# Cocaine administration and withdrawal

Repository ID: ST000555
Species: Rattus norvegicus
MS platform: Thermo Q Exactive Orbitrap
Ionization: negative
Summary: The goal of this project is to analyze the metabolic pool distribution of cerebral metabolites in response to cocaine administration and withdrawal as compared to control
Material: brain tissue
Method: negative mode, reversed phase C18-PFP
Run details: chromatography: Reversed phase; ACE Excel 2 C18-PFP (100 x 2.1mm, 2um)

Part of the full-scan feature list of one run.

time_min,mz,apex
3.44,783.3,6.8e3
3.44,763.0,5.9e3
3.45,752.4,1.7e4
3.45,324.2,1.5e4
3.45,774.1,1.4e4
3.45,773.6,1.1e4
3.46,866.5,3.5e4
3.46,634.9,9.3e3
3.46,989.6,9.3e3
3.46,619.1,8.2e3
3.46,996.2,7.8e3
3.46,980.5,7.0e3
3.46,634.5,6.5e3
3.46,936.7,4.3e4
3.46,659.8,2.2e4
3.46,825.5,2.0e4
3.46,906.7,1.9e4
3.46,978.7,1.4e4
3.46,867.1,1.4e4
3.46,381.3,1.2e4
3.46,938.2,1.1e4
3.46,861.8,9.1e3
3.46,809.5,8.7e3
3.46,945.2,7.4e3
3.46,944.2,7.3e3
3.46,955.7,6.3e3
3.46,312.3,6.2e3
3.47,824.8,5.1e4
3.47,894.2,4.7e4
3.47,905.9,1.7e4
3.47,926.5,1.4e4
3.47,897.4,9.6e3
3.47,993.8,9.4e3
3.47,861.4,7.8e3
3.47,750.2,7.2e3
3.47,961.8,6.6e3
3.48,865.4,1.5e4
3.48,917.3,8.6e3
3.48,594.0,8.0e3
3.48,931.3,7.5e3
3.48,905.0,7.5e3
3.49,386.3,1.4e4
3.49,792.1,1.2e4
3.49,477.3,7.3e3
3.49,961.3,6.7e3
3.49,698.3,6.4e3
3.50,759.3,1.4e4
3.50,938.8,8.6e3
3.50,431.3,6.8e3
3.51,993.4,6.5e3
3.51,334.3,5.9e3
3.51,801.5,8.3e3
3.52,195.1,1.1e4
3.52,842.4,5.7e3
3.53,578.4,4.8e4
3.53,849.6,2.5e4
3.53,679.6,1.7e4
3.53,872.6,7.2e3
3.54,415.2,9.6e3
3.55,619.1,4.6e4
3.55,708.7,2.0e4
3.55,375.2,1.3e4
3.55,823.6,7.4e3
3.55,206.9,7.0e3
3.55,900.7,1.1e4
3.55,377.1,6.9e3
3.55,360.1,6.0e3
3.58,598.2,1.7e4
3.59,748.0,2.8e4
3.59,639.2,2.2e4
3.59,799.2,2.0e4
3.59,902.9,9.3e3
3.59,997.2,8.9e3
3.59,892.4,8.5e3
3.59,755.9,8.2e3
3.60,755.5,7.9e3
3.60,372.2,6.3e3
3.60,638.9,2.6e4
3.61,926.5,7.0e3
3.62,527.1,2.2e4
3.62,487.4,2.1e4
3.62,473.4,1.2e4
3.62,457.2,1.1e4
3.62,909.1,8.6e3
3.62,489.4,8.5e3
3.62,865.6,6.5e3
3.62,345.2,6.2e3
3.63,857.7,1.3e4
3.63,864.9,1.1e4
3.63,929.5,7.3e3
3.63,996.7,6.6e3
3.64,816.5,1.2e4
3.64,794.7,9.9e3
3.65,777.5,1.1e4
3.65,758.4,7.2e3
3.65,805.8,6.7e3
3.66,828.5,1.2e4
3.66,243.2,1.0e4
3.66,662.6,5.9e3
3.67,410.3,4.1e4
3.67,336.2,1.2e4
3.67,985.1,9.3e3
3.67,271.1,8.6e3
3.67,943.2,6.8e3
3.67,227.1,6.6e3
3.67,942.7,5.8e3
3.68,898.4,1.4e4
3.68,954.9,1.1e4
3.68,828.1,6.2e3
3.68,587.5,6.1e3
3.68,947.9,5.9e3
3.68,903.5,1.7e4
3.68,927.0,1.5e4
3.68,856.5,1.0e4
3.69,428.2,1.5e4
3.69,197.1,7.0e3
3.69,669.3,5.8e3
3.70,933.8,4.0e4
3.70,405.2,1.9e4
3.70,944.8,1.1e4
3.70,830.8,9.5e3
3.70,408.2,6.9e3
3.71,581.3,2.2e4
3.71,143.1,1.6e4
3.71,926.4,1.6e4
3.71,896.4,7.8e3
3.71,993.9,7.8e3
3.71,682.4,6.3e3
3.71,486.4,5.7e3
3.72,726.8,4.9e4
3.72,694.5,1.9e4
3.72,969.2,1.8e4
3.72,745.2,9.9e3
3.72,853.2,8.9e3
3.72,993.7,7.2e3
3.73,881.6,2.3e4
3.73,777.3,2.3e4
3.73,581.1,9.5e3
3.73,651.8,8.1e3
3.73,430.3,6.4e3
3.73,358.2,5.9e3
3.73,621.9,2.3e4
3.73,778.2,1.9e4
3.73,644.5,6.0e3
3.74,257.2,4.7e4
3.74,997.7,3.0e4
3.75,806.1,2.4e4
3.75,589.3,8.2e3
3.75,721.3,7.9e3
3.75,774.6,6.4e3
3.75,879.6,6.2e3
3.76,998.2,3.4e4
3.76,755.3,2.2e4
3.76,997.4,2.1e4
3.76,905.7,8.9e3
3.77,751.4,1.3e4
3.77,956.6,6.0e3
3.78,802.2,2.4e4
3.78,241.1,1.9e4
3.78,957.0,6.1e3
3.78,974.4,1.4e4
3.78,641.7,1.3e4
3.78,821.4,7.9e3
3.79,973.7,2.1e4
3.79,831.2,1.8e4
3.79,198.2,8.0e3
3.79,430.3,6.6e3
3.80,830.7,1.8e4
3.80,969.2,8.8e3
3.80,985.1,7.0e3
3.80,597.2,6.5e3
3.80,330.2,5.7e3
3.81,820.3,3.9e4
3.81,615.5,3.3e4
3.81,958.9,8.5e3
3.81,780.1,7.2e3
3.81,454.2,6.6e3
3.82,491.8,1.4e4
3.82,764.7,8.1e3
3.82,950.0,6.4e3
3.82,929.8,6.2e3
3.82,936.2,8.7e3
3.82,763.9,6.2e3
3.84,887.9,5.0e4
3.84,532.3,1.5e4
3.84,698.1,1.1e4
3.84,558.5,8.6e3
3.84,931.2,7.2e3
3.85,281.2,1.6e4
3.85,601.4,9.1e3
3.85,348.2,6.0e3
3.86,610.5,1.4e4
3.86,708.3,1.0e4
3.86,494.2,8.7e3
3.87,364.2,2.0e4
3.87,599.0,1.7e4
3.87,998.7,1.4e4
3.87,987.4,1.3e4
3.87,860.4,9.9e3
3.87,249.1,7.7e3
3.87,609.9,4.9e4
3.87,748.9,1.7e4
3.87,744.6,1.5e4
3.88,762.5,3.9e4
3.88,346.1,1.3e4
3.88,570.4,1.1e4
3.88,363.3,7.0e3
3.89,650.5,3.8e4
3.89,813.3,2.7e4
3.89,477.4,2.7e4
3.89,499.3,7.2e3
3.89,238.3,6.3e3
3.90,430.3,9.8e3
3.90,995.6,9.0e3
3.91,885.0,1.4e4
3.91,995.3,6.5e3
3.91,350.3,7.3e3
3.92,647.9,4.7e4
3.92,809.5,1.1e4
3.92,373.3,8.6e3
3.92,309.2,7.3e3
3.93,863.8,3.8e4
3.93,517.8,6.8e3
3.94,692.5,1.8e4
3.94,852.7,1.4e4
3.94,639.5,1.3e4
3.94,781.6,8.8e3
3.94,906.8,8.1e3
3.94,586.5,7.7e3
3.94,483.3,7.2e3
3.94,758.8,6.2e3
3.94,150.0,6.0e3
3.95,849.3,8.0e3
3.95,851.6,7.9e3
3.95,759.1,7.1e3
3.96,907.3,4.7e4
3.96,544.1,2.1e4
3.96,787.5,1.3e4
3.96,636.9,9.4e3
3.96,544.7,6.6e3
3.96,676.2,5.8e3
3.96,731.1,3.2e4
3.96,974.9,2.7e4
3.96,980.8,2.2e4
3.96,265.0,1.7e4
3.96,629.6,1.3e4
3.96,584.7,1.0e4
3.96,411.2,9.1e3
3.96,991.6,7.3e3
3.97,837.9,1.1e4
3.97,992.2,7.3e3
3.98,670.2,1.3e4
3.99,274.2,1.5e4
3.99,242.2,9.7e3
4.00,444.3,1.2e4
4.01,298.2,1.3e4
4.01,834.3,7.1e3
4.01,862.8,1.6e4
4.01,647.0,1.2e4
4.02,850.2,9.2e3
4.02,978.4,8.1e3
4.02,646.7,7.8e3
4.03,766.4,4.4e4
4.03,930.5,2.0e4
4.03,392.3,1.9e4
4.03,806.7,1.3e4
4.03,767.1,1.2e4
4.03,574.5,1.0e4
4.03,697.8,1.0e4
4.03,458.4,5.7e3
4.04,883.5,1.2e4
4.04,791.4,8.0e3
4.04,282.2,6.6e3
4.05,781.1,9.4e3
4.05,442.3,1.3e4
4.05,805.7,8.3e3
4.05,757.9,6.7e3
4.06,332.2,2.5e4
4.06,794.4,1.5e4
4.06,940.4,1.5e4
4.06,845.1,1.1e4
4.06,676.0,5.9e3
4.06,297.2,5.7e3
4.07,733.7,1.3e4
4.07,827.9,1.0e4
4.07,715.2,6.6e3
4.07,784.4,6.3e3
4.08,845.7,1.5e4
4.08,917.9,1.2e4
4.08,253.1,1.1e4
4.09,155.2,1.3e4
4.09,410.2,1.1e4
4.09,738.6,5.7e3
4.10,271.3,1.7e4
4.10,614.8,1.2e4
4.11,531.3,3.3e4
4.11,401.3,1.6e4
4.11,984.5,1.2e4
4.11,593.0,1.1e4
4.11,552.3,6.5e3
4.11,200.1,6.3e3
4.12,444.3,3.9e4
4.12,839.0,1.1e4
4.12,828.5,7.1e3
4.12,340.3,7.0e3
4.12,880.0,6.0e3
4.13,838.7,1.7e4
4.13,141.1,1.5e4
4.13,870.0,1.2e4
4.13,615.8,1.1e4
4.13,629.1,9.2e3
4.13,443.3,8.8e3
4.13,930.5,8.7e3
4.13,525.3,8.3e3
4.13,803.2,7.3e3
4.13,879.6,6.0e3
4.13,782.4,5.9e3
4.14,296.7,2.2e4
4.14,274.2,1.8e4
4.14,906.5,1.3e4
4.14,442.2,1.0e4
4.14,544.3,7.6e3
4.14,870.5,6.7e3
4.14,305.1,6.4e3
4.14,700.4,6.4e3
4.14,594.3,4.0e4
4.14,681.5,1.3e4
4.14,616.3,1.2e4
4.14,145.0,1.1e4
4.14,294.2,8.0e3
4.15,768.5,1.3e4
4.15,197.1,6.7e3
4.15,712.3,6.5e3
4.15,417.2,6.2e3
4.16,410.2,3.3e4
4.16,749.7,7.0e3
4.16,332.2,7.0e3
4.17,127.1,9.8e3
4.18,250.6,1.4e4
4.18,466.3,1.4e4
4.18,502.3,1.2e4
4.18,549.5,8.2e3
4.18,949.8,6.3e3
4.18,253.2,6.0e3
4.18,250.8,1.4e4
4.18,589.4,1.4e4
4.18,528.4,8.8e3
4.18,314.3,7.2e3
4.19,791.5,2.7e4
4.21,471.3,4.0e4
4.21,257.2,1.1e4
4.22,385.1,1.3e4
4.22,235.2,1.0e4
4.22,493.3,9.0e3
4.22,411.3,6.7e3
4.22,446.3,4.0e4
4.22,871.5,8.5e3
4.22,468.3,5.9e3
4.23,307.3,6.3e3
4.23,596.4,5.8e3
4.24,436.3,6.9e3
4.25,414.4,4.2e4
4.25,719.9,8.1e3
4.25,224.1,7.2e3
4.26,804.4,4.7e4
4.26,676.5,7.2e3
4.26,602.8,2.5e4
4.27,803.9,3.7e4
4.27,413.3,8.0e3
4.28,357.3,1.9e4
4.29,281.2,2.4e4
4.29,431.3,1.6e4
4.29,378.3,6.4e3
4.31,549.4,3.6e4
4.31,471.4,1.2e4
4.31,502.3,6.4e3
4.31,274.2,5.9e3
4.32,347.2,8.7e3
4.32,484.5,6.7e3
4.33,487.3,1.6e4
4.33,314.1,1.0e4
4.34,414.3,1.2e4
4.34,442.3,5.8e3
4.35,423.3,1.7e4
4.35,397.3,6.6e3
4.36,227.2,9.7e3
4.36,189.0,6.1e3
4.36,356.6,5.8e3
4.37,745.0,1.7e4
4.37,342.1,7.3e3
4.37,345.3,5.9e3
4.37,226.1,1.3e4
4.37,410.3,1.2e4
4.37,252.1,1.0e4
4.37,351.2,9.7e3
4.37,242.2,9.6e3
4.39,229.2,1.5e4
4.39,391.1,9.9e3
4.40,142.1,5.0e4
4.40,307.2,3.7e4
